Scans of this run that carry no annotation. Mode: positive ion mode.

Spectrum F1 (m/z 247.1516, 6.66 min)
[124.0597,100]
[148.0637,29]
[120.0518,19]
[98.0286,12]
[165.0902,11]
[154.0497,10]
[107.0300,8]
[83.0279,8]
[125.0623,7]
[149.0660,6]
[103.0247,5]
[70.0292,5]
[153.0381,4]

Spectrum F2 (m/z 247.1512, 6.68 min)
[124.0592,100]
[148.0632,24]
[120.0522,20]
[154.0509,14]
[165.0901,10]
[107.0314,9]
[125.0622,6]
[103.0242,4]
[70.0297,4]

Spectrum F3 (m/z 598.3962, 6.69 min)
[598.3974,100]
[596.5964,9]
[144.0498,3]
[299.2495,3]
[311.2820,3]
[595.3560,2]
[89.0262,2]
[310.3197,2]
[596.2777,2]

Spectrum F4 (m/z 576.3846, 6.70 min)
[576.3832,100]
[133.0597,4]
[573.4786,2]
[80.9132,2]
[377.2111,1]
[574.4556,1]
[166.0675,1]
[188.0833,1]

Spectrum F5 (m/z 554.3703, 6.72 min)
[554.3707,100]
[551.5000,11]
[551.6274,9]
[211.1242,7]
[229.1390,5]
[326.1967,4]
[230.1417,4]
[95.0563,3]
[552.5104,3]
[109.0720,3]
[360.1809,3]
[355.0637,2]
[244.1142,2]
[89.0269,2]

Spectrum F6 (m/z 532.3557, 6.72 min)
[532.3563,100]
[495.2954,8]
[361.1867,4]
[417.2505,4]
[229.1381,3]
[282.2672,2]
[144.0509,2]
[166.0672,2]
[421.2321,2]
[162.8871,2]
[333.1773,2]
[184.8645,1]

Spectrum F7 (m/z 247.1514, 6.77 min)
[124.0593,100]
[148.0631,26]
[154.0504,13]
[120.0530,11]
[165.0922,9]
[107.0297,5]
[125.0629,5]
[98.0286,4]
[83.0266,4]

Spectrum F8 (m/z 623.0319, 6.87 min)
[540.0038,100]
[623.0320,94]
[477.9860,37]
[558.0150,33]
[475.9894,22]
[393.9633,20]
[455.9825,18]
[413.9717,13]
[415.9666,13]
[331.9442,10]
[541.0066,9]
[351.9515,8]
[289.9301,6]
[457.9788,5]

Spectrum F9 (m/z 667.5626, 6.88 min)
[115.0580,100]
[351.2903,54]
[369.3053,46]
[667.5615,42]
[352.2814,37]
[495.4409,32]
[370.3053,17]
[333.2798,14]
[283.2485,12]
[387.3116,10]
[311.2825,9]
[496.4416,9]
[309.2742,9]
[116.0423,9]

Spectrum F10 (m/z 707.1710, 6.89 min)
[707.1710,100]
[194.9842,24]
[537.4849,18]
[357.0599,10]
[538.4871,8]
[356.0623,7]
[359.0180,6]
[355.0620,6]
[510.4565,6]
[223.0461,5]
[358.0544,4]
[360.0204,4]
[284.9944,4]
[509.4573,4]

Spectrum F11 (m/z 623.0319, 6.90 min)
[540.0046,100]
[623.0311,90]
[477.9860,40]
[558.0154,35]
[475.9906,24]
[393.9644,23]
[455.9829,20]
[413.9702,16]
[415.9670,15]
[541.0072,11]
[331.9437,11]
[351.9501,10]
[289.9314,8]
[457.9779,6]

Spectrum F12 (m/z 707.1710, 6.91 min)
[707.1702,100]
[194.9840,16]
[357.0583,9]
[355.0597,9]
[537.4861,8]
[299.0506,5]
[223.0470,5]
[356.0612,5]
[359.0215,4]
[361.0157,3]
[284.9973,3]
[301.0473,3]
[431.0820,3]
[538.4896,2]

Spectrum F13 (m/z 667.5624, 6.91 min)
[115.0579,100]
[667.5630,56]
[351.2914,53]
[369.3030,51]
[359.0199,43]
[352.2802,39]
[495.4382,37]
[116.0417,25]
[496.4426,17]
[341.0069,15]
[311.2818,14]
[360.0176,14]
[333.2759,13]
[239.0781,12]

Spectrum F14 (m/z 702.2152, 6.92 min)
[355.0611,100]
[194.9834,85]
[299.0507,49]
[359.0211,46]
[223.0463,43]
[284.9981,36]
[356.0609,35]
[357.0595,25]
[429.0824,21]
[371.0920,21]
[225.0280,20]
[509.4553,19]
[300.0525,17]
[360.0191,16]

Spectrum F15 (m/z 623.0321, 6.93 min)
[540.0045,100]
[623.0322,89]
[477.9860,40]
[558.0156,33]
[393.9639,25]
[475.9901,21]
[455.9830,20]
[413.9706,15]
[415.9662,14]
[331.9427,13]
[541.0071,10]
[351.9518,10]
[457.9799,7]
[289.9307,6]

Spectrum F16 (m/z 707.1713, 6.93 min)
[707.1707,100]
[194.9838,16]
[357.0584,11]
[537.4863,11]
[356.0617,7]
[299.0522,7]
[355.0601,7]
[361.0189,5]
[359.0201,5]
[223.0471,4]
[360.0240,4]
[301.0457,4]
[431.0833,4]
[225.0412,3]

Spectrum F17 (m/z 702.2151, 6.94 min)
[355.0613,100]
[194.9834,94]
[299.0498,50]
[359.0195,43]
[223.0468,36]
[284.9963,34]
[356.0616,28]
[509.4533,23]
[371.0914,21]
[357.0599,20]
[360.0202,20]
[225.0272,17]
[300.0511,12]
[429.0823,12]

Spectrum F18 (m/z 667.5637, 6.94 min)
[115.0581,100]
[351.2913,72]
[369.3033,54]
[352.2785,49]
[667.5626,47]
[359.0192,37]
[495.4398,31]
[116.0422,18]
[333.2808,16]
[370.3061,13]
[133.0705,13]
[496.4388,13]
[283.2523,12]
[311.2835,12]

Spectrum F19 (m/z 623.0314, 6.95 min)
[540.0034,100]
[623.0311,90]
[477.9854,39]
[558.0145,34]
[475.9900,24]
[393.9634,23]
[455.9818,21]
[415.9658,16]
[331.9438,14]
[413.9708,14]
[541.0056,10]
[351.9509,9]
[289.9301,7]
[457.9799,6]

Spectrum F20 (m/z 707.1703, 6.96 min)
[707.1697,100]
[194.9830,38]
[537.4872,16]
[357.0603,11]
[355.0593,10]
[223.0478,6]
[510.4546,6]
[361.0211,6]
[299.0522,5]
[538.4893,5]
[704.4542,5]
[359.0184,4]
[356.0591,4]
[301.0478,4]

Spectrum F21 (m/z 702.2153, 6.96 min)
[194.9835,100]
[355.0609,46]
[509.4542,26]
[299.0498,25]
[223.0455,15]
[284.9981,14]
[359.0184,12]
[356.0612,12]
[225.0243,10]
[371.0922,10]
[357.0586,9]
[510.4557,9]
[281.0369,8]
[300.0494,6]

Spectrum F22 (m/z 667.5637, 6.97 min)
[115.0581,100]
[351.2915,73]
[369.3034,55]
[667.5612,53]
[352.2769,49]
[495.4366,41]
[159.0524,17]
[496.4414,16]
[116.0423,15]
[333.2817,15]
[311.2841,14]
[370.3047,12]
[359.0213,11]
[665.4165,11]

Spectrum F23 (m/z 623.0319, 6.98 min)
[540.0041,100]
[623.0317,90]
[477.9852,39]
[558.0147,33]
[393.9630,25]
[475.9896,24]
[455.9825,20]
[413.9695,16]
[331.9426,13]
[415.9660,12]
[541.0063,10]
[351.9506,9]
[289.9306,8]
[457.9768,5]

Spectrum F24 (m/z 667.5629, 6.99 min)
[115.0582,100]
[351.2903,59]
[667.5612,55]
[352.2765,44]
[369.3048,43]
[495.4340,24]
[370.3061,20]
[116.0425,17]
[333.2795,13]
[552.3298,12]
[237.2062,11]
[353.2755,11]
[116.0603,11]
[159.0528,10]

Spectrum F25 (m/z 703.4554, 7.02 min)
[194.9834,100]
[703.4512,17]
[509.4531,14]
[355.0601,10]
[195.9865,7]
[510.4556,6]
[359.0202,6]
[299.0464,5]
[300.0453,4]
[284.9957,4]
[531.4387,3]

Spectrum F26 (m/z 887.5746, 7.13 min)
[887.5733,100]
[645.3438,8]
[194.9821,3]
[646.3516,2]
[717.4646,1]
[299.2512,1]
[725.4316,1]
[198.9584,1]

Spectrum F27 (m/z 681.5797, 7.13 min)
[509.4526,100]
[115.0576,70]
[681.5790,39]
[351.2927,38]
[369.3021,36]
[510.4576,35]
[352.2795,24]
[109.0716,12]
[551.3274,11]
[495.2643,9]
[116.0452,9]
[370.3057,9]
[299.2470,9]
[511.4614,8]

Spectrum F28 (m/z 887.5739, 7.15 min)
[887.5739,100]
[645.3508,5]
[725.4348,4]
[194.9849,2]
[524.4779,2]
[509.4510,2]
[284.8004,2]
[717.4702,2]
[523.4668,2]
[646.3495,1]
[673.3719,1]

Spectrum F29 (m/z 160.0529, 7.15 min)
[130.0383,100]
[160.0521,43]
[143.0473,22]
[132.0533,21]
[115.0265,20]
[117.0293,17]
[131.0434,11]
[142.0389,10]
[133.0583,7]
[120.0279,6]
[158.0363,6]
[145.0345,6]

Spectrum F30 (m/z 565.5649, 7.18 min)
[282.2664,100]
[310.2991,92]
[311.3029,26]
[299.2940,23]
[327.3271,20]
[283.2701,17]
[281.2834,16]
[309.3143,13]
[328.3304,9]
[312.3133,7]
[565.5673,6]
[284.2760,4]
[300.3008,4]

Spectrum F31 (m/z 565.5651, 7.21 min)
[310.2999,100]
[282.2664,96]
[327.3276,24]
[311.3020,23]
[299.2942,21]
[283.2680,21]
[309.3163,20]
[281.2821,16]
[284.2802,6]
[565.5630,5]
[328.3300,4]
[312.3060,4]

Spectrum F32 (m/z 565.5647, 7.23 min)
[282.2662,100]
[310.2991,92]
[311.3036,22]
[283.2693,22]
[299.2942,19]
[281.2815,16]
[327.3267,14]
[309.3167,14]
[328.3305,6]
[565.5637,5]
[284.2823,4]
[312.3042,4]
[300.2970,4]

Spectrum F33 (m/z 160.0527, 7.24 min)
[130.0380,100]
[115.0255,24]
[160.0515,24]
[143.0482,21]
[132.0552,18]
[117.0291,16]
[131.0469,8]
[142.0394,7]
[103.0240,6]
[129.0313,6]
[158.0364,5]

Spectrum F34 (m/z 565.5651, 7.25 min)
[310.2993,100]
[282.2663,93]
[311.3017,30]
[283.2693,22]
[281.2817,18]
[299.2922,18]
[327.3275,17]
[309.3165,14]
[328.3290,6]
[300.2954,5]
[284.2796,5]
[565.5641,4]
[312.3062,3]

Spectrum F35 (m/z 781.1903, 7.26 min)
[781.1896,100]
[355.0628,22]
[357.0595,21]
[356.0621,16]
[299.0503,12]
[223.0459,9]
[359.0191,8]
[431.0812,8]
[300.0501,8]
[360.0203,7]
[284.9955,7]
[361.0159,7]
[301.0473,7]
[281.0379,6]

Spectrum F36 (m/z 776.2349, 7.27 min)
[355.0605,100]
[299.0500,50]
[359.0204,38]
[223.0456,29]
[356.0621,28]
[371.0926,25]
[284.9968,24]
[357.0597,23]
[429.0827,18]
[300.0514,16]
[281.0372,14]
[341.0068,14]
[225.0255,13]
[360.0187,11]

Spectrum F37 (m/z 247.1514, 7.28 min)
[124.0597,100]
[148.0625,25]
[165.0899,14]
[120.0531,10]
[107.0301,8]
[125.0609,7]
[154.0513,5]
[98.0285,4]
[149.0682,4]

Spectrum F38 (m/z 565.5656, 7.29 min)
[310.2992,100]
[282.2665,96]
[311.3027,24]
[283.2685,20]
[327.3270,20]
[299.2939,19]
[309.3153,19]
[281.2831,13]
[565.5580,6]
[328.3304,6]
[284.2808,4]
[300.2969,4]
[312.3091,3]

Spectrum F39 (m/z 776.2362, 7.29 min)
[355.0607,100]
[299.0503,50]
[359.0189,38]
[223.0460,35]
[356.0625,35]
[371.0930,31]
[284.9980,28]
[429.0837,19]
[357.0595,18]
[300.0498,15]
[281.0369,13]
[372.0939,12]
[225.0277,12]
[430.0830,12]

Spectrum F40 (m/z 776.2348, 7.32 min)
[355.0608,100]
[299.0492,61]
[359.0204,48]
[356.0630,41]
[284.9970,36]
[223.0459,31]
[429.0876,23]
[225.0269,22]
[360.0220,20]
[371.0934,18]
[357.0598,17]
[445.1145,15]
[341.0080,13]
[149.0210,12]

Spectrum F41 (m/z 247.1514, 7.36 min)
[124.0593,100]
[148.0635,23]
[107.0297,14]
[120.0525,10]
[165.0914,9]
[125.0620,8]
[149.0650,5]
[98.0291,5]
[83.0269,5]
[154.0491,5]

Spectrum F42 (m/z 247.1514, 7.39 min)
[124.0597,100]
[148.0611,19]
[165.0906,13]
[120.0535,12]
[107.0304,8]
[154.0510,6]
[98.0291,6]
[125.0624,3]
[83.0277,3]

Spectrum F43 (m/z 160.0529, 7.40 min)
[130.0383,100]
[160.0518,35]
[143.0487,35]
[115.0251,28]
[132.0548,16]
[117.0280,11]
[131.0427,11]
[142.0402,10]
[118.0366,8]
[105.0372,5]
[120.0278,4]

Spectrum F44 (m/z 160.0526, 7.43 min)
[130.0380,100]
[143.0482,39]
[132.0550,33]
[160.0511,30]
[115.0240,21]
[131.0432,13]
[117.0293,11]
[142.0410,8]
[133.0511,5]

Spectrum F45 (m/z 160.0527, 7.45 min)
[130.0384,100]
[143.0484,37]
[132.0551,29]
[160.0525,23]
[115.0249,17]
[117.0284,11]
[158.0377,8]
[131.0445,6]
[133.0564,6]
[103.0268,4]
[120.0278,4]

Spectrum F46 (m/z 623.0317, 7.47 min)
[540.0037,100]
[623.0314,89]
[477.9843,39]
[558.0138,31]
[393.9637,24]
[475.9896,21]
[455.9840,17]
[415.9656,14]
[413.9720,14]
[331.9438,13]
[541.0064,10]
[289.9309,7]
[457.9790,7]
[351.9494,7]

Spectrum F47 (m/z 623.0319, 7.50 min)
[540.0042,100]
[623.0315,88]
[477.9844,39]
[558.0158,32]
[475.9898,21]
[393.9634,20]
[455.9821,17]
[413.9707,15]
[415.9670,13]
[331.9446,12]
[541.0052,10]
[351.9512,8]
[457.9785,7]
[289.9296,7]

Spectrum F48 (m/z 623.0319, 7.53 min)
[540.0039,100]
[623.0315,83]
[477.9854,38]
[558.0148,32]
[475.9902,24]
[455.9832,22]
[393.9637,21]
[413.9705,13]
[415.9655,13]
[331.9435,11]
[351.9502,9]
[541.0061,8]
[289.9310,8]
[457.9778,7]

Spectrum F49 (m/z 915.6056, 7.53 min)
[915.6054,100]
[645.3495,6]
[673.3865,3]
[194.9829,3]
[646.3298,1]
[674.3774,1]
[327.2843,1]
[552.4922,1]
[753.4520,1]

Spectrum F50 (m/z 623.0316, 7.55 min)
[540.0038,100]
[623.0309,89]
[477.9850,40]
[558.0146,29]
[475.9904,25]
[393.9630,22]
[455.9820,20]
[413.9709,14]
[415.9652,14]
[331.9453,11]
[541.0079,11]
[351.9519,9]
[289.9318,7]
[457.9784,6]

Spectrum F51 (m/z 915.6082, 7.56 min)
[915.6057,100]
[645.3426,5]
[673.3716,4]
[194.9820,3]
[646.3411,3]
[127.0137,2]
[674.3778,2]
[745.4888,2]
[747.4891,2]

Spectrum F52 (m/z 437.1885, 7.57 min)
[437.1872,100]
[326.1917,10]
[435.2969,9]
[303.1072,8]
[229.1359,8]
[267.1030,6]
[435.2259,5]

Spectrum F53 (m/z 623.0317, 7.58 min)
[540.0032,100]
[623.0320,80]
[477.9849,38]
[558.0145,30]
[475.9907,23]
[393.9628,21]
[455.9824,18]
[413.9694,14]
[415.9653,14]
[331.9448,11]
[541.0053,9]
[351.9503,8]
[289.9319,7]
[457.9789,6]

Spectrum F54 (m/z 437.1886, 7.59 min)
[437.1869,100]
[229.1376,11]
[267.1000,6]
[183.1292,6]
[224.0767,5]
[381.1809,4]

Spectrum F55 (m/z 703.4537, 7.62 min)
[194.9832,100]
[703.4536,23]
[509.4533,16]
[510.4581,5]
[531.4354,5]
[176.9717,4]
[195.9852,4]

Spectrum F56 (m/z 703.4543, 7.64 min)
[194.9832,100]
[703.4510,19]
[509.4550,19]
[510.4541,8]
[195.9877,5]
[511.4580,3]
[531.4359,3]

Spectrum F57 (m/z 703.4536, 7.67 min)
[194.9833,100]
[509.4528,18]
[703.4550,13]
[510.4568,5]
[195.9867,5]
[531.4377,5]

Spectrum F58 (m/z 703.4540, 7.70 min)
[194.9832,100]
[703.4564,17]
[509.4544,16]
[510.4546,8]
[531.4341,4]
[195.9877,3]

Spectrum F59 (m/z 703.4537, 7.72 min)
[194.9836,100]
[509.4544,18]
[703.4553,15]
[510.4577,8]
[195.9873,4]
[531.4360,3]

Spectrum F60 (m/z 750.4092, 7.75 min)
[709.3820,100]
[711.3835,54]
[710.3853,43]
[712.3859,21]
[198.9533,3]
[693.3519,3]

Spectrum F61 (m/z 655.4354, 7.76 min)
[460.2908,100]
[655.4348,90]
[445.2673,36]
[461.2942,31]
[446.2719,8]
[462.2939,7]
[283.2503,4]
[297.2629,4]
[443.2908,4]

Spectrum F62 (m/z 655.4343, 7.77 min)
[460.2900,100]
[655.4329,98]
[445.2668,35]
[461.2954,29]
[446.2640,11]
[462.2945,8]
[244.1122,6]
[283.2500,5]
[228.1304,4]
[255.1208,4]
[417.2338,4]
[478.2989,4]
[311.2830,3]

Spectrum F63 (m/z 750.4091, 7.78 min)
[709.3815,100]
[711.3799,46]
[710.3837,46]
[712.3856,20]
[713.3842,4]

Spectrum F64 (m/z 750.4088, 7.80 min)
[709.3831,100]
[711.3831,55]
[710.3864,46]
[712.3869,19]
[194.9815,4]
[713.3833,4]
[693.3538,3]

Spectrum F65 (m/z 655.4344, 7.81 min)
[655.4342,100]
[460.2890,93]
[445.2654,34]
[461.2941,28]
[446.2701,12]
[244.1190,5]
[462.2964,5]
[311.2822,4]
[443.2870,3]
[283.2509,3]

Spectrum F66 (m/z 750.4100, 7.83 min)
[709.3828,100]
[711.3818,56]
[710.3869,51]
[712.3860,21]
[693.3467,4]
[713.3926,4]
[198.9565,3]

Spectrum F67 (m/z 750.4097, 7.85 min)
[709.3818,100]
[711.3821,54]
[710.3864,46]
[712.3828,24]
[713.3880,4]

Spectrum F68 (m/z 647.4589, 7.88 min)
[647.4580,100]
[441.2876,19]
[347.1674,19]
[608.4186,15]
[609.4199,11]
[147.0923,9]
[291.1012,7]
[442.2898,7]
[591.3881,3]
[645.5394,3]
[348.1668,3]
[235.0330,3]
[385.2187,3]
[386.2239,3]

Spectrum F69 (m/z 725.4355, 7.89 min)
[725.4346,100]
[198.9549,84]
[685.4379,36]
[194.9820,17]
[686.4438,11]
[216.9677,9]
[176.9716,6]
[437.1828,6]
[461.2354,6]
[199.9559,6]
[551.4929,5]
[409.1690,5]
[462.2374,5]
[438.1864,5]

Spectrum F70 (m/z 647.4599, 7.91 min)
[647.4578,100]
[441.2879,23]
[347.1673,18]
[608.4218,15]
[147.0923,12]
[609.4227,11]
[291.1021,10]
[442.2889,8]
[403.2352,5]
[115.0580,5]
[385.2246,4]
[591.4199,4]
[591.3943,4]
[351.2945,4]

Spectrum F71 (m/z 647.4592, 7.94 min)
[647.4598,100]
[441.2879,25]
[347.1683,23]
[608.4190,14]
[147.0931,8]
[609.4206,7]
[291.0993,6]
[591.3959,6]
[348.1776,5]
[442.2908,5]
[189.1433,5]
[592.3956,4]
[585.5382,4]
[423.1988,3]

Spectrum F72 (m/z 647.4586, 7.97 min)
[647.4589,100]
[441.2879,14]
[347.1673,14]
[147.0927,11]
[291.1014,9]
[442.2896,8]
[591.3925,6]
[608.4142,5]
[403.2349,4]
[244.1152,4]
[189.1434,3]
[385.2229,3]
[645.4642,3]
[235.0334,3]

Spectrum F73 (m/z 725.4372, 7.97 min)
[725.4367,100]
[198.9541,87]
[685.4371,36]
[194.9832,15]
[551.4995,12]
[686.4437,11]
[216.9677,11]
[176.9708,10]
[475.2385,9]
[199.9580,8]
[497.2142,7]
[287.1810,6]
[607.4098,6]
[423.1841,6]

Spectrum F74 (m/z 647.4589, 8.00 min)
[647.4607,100]
[441.2871,22]
[347.1697,16]
[147.0936,9]
[645.3666,7]
[591.3929,5]
[385.2247,5]
[442.2849,5]
[348.1700,4]
[291.1042,3]
[645.6002,3]
[107.9417,3]
[645.5554,3]

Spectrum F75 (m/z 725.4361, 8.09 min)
[725.4358,100]
[198.9543,76]
[685.4374,30]
[194.9811,10]
[686.4385,9]
[687.4383,8]
[497.2211,8]
[537.4778,7]
[722.3378,5]
[475.2375,4]

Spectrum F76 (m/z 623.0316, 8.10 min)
[540.0039,100]
[623.0322,81]
[477.9858,36]
[558.0149,33]
[455.9824,26]
[475.9893,22]
[393.9634,20]
[413.9686,15]
[331.9432,14]
[415.9672,13]
[351.9506,11]
[541.0100,10]
[457.9806,8]
[289.9326,7]

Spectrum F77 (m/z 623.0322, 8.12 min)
[540.0037,100]
[623.0325,83]
[477.9848,42]
[558.0168,40]
[393.9630,26]
[475.9905,23]
[455.9822,21]
[413.9710,17]
[331.9443,14]
[415.9672,13]
[541.0078,11]
[351.9518,9]
[289.9296,7]
[287.9349,7]

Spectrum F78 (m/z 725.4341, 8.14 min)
[725.4370,100]
[198.9553,90]
[685.4413,32]
[194.9844,23]
[686.4418,16]
[216.9693,11]
[461.2212,10]
[437.1870,7]
[537.4825,7]
[551.3384,6]
[535.4742,6]
[497.2202,5]
[200.9624,5]
[722.3958,5]

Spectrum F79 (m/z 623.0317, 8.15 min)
[540.0045,100]
[623.0317,75]
[477.9844,39]
[558.0165,31]
[475.9904,24]
[455.9816,23]
[393.9636,23]
[415.9676,18]
[413.9728,16]
[331.9445,10]
[541.0086,10]
[289.9310,6]
[351.9482,6]
[291.9252,6]

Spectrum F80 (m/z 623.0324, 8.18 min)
[540.0040,100]
[623.0315,93]
[477.9874,39]
[558.0164,26]
[393.9637,20]
[475.9922,19]
[455.9828,18]
[413.9705,15]
[415.9669,14]
[331.9433,12]
[541.0086,11]
[353.9472,7]
[457.9821,7]
[291.9272,7]

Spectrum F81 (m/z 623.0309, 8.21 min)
[540.0034,100]
[623.0311,81]
[477.9859,43]
[558.0155,34]
[475.9896,28]
[393.9632,18]
[455.9834,18]
[331.9434,14]
[413.9693,13]
[415.9667,11]
[289.9312,9]
[541.0053,9]
[351.9510,7]
[457.9759,6]

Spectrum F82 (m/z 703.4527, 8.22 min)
[194.9834,100]
[509.4515,17]
[703.4532,15]
[510.4601,7]
[195.9884,4]

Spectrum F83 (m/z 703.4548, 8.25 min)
[194.9836,100]
[509.4545,20]
[703.4540,18]
[510.4566,9]
[195.9857,6]
[531.4333,4]
[551.3319,4]
[475.2367,4]
[176.9750,3]

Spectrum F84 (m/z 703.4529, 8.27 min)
[194.9832,100]
[509.4510,15]
[703.4498,14]
[551.3336,8]
[510.4556,8]
[495.2636,7]
[531.4297,6]
[663.4542,5]
[607.3815,5]
[211.1860,4]
[158.9395,3]
[532.4424,3]

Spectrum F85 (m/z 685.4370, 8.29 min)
[685.4365,100]

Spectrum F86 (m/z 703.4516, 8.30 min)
[194.9830,100]
[551.3294,22]
[495.2632,20]
[607.3924,20]
[509.4539,19]
[663.4514,18]
[703.4475,16]
[510.4566,11]
[701.4089,9]
[137.0430,5]
[439.1989,5]
[226.9377,4]
[211.1875,3]

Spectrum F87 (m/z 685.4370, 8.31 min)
[685.4368,100]

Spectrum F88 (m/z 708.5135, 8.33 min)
[551.3260,100]
[495.2618,89]
[607.3897,76]
[663.4560,60]
[608.3965,44]
[664.4556,42]
[496.2669,34]
[552.3321,34]
[439.1976,17]
[553.3344,11]
[609.3967,10]
[497.2669,10]
[194.9870,8]
[440.1978,8]

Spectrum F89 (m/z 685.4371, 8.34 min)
[685.4370,100]

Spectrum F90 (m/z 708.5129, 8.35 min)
[551.3257,100]
[495.2624,87]
[607.3906,83]
[663.4553,78]
[608.3945,43]
[552.3301,42]
[664.4551,36]
[496.2665,28]
[439.1987,22]
[665.4608,11]
[609.3956,10]
[553.3396,9]
[497.2694,6]
[440.2031,5]

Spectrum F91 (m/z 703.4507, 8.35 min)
[194.9837,100]
[607.3887,34]
[495.2627,30]
[551.3262,29]
[663.4551,24]
[509.4519,21]
[703.4482,19]
[701.4089,10]
[195.9883,8]
[439.2007,5]
[531.4312,4]
[701.4641,4]
[176.9709,4]
[496.2711,3]

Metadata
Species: Staphylococcus sp.
Mass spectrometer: impact HD
Study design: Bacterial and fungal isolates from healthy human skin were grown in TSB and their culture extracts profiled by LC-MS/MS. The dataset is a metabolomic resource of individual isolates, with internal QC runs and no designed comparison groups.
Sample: material: culture extract of skin isolate; extract: SPE HLB, 100% MeOH elution; medium: TSB; setting: human skin isolate
Title: Human Skin Microbiome Isolates
Accession: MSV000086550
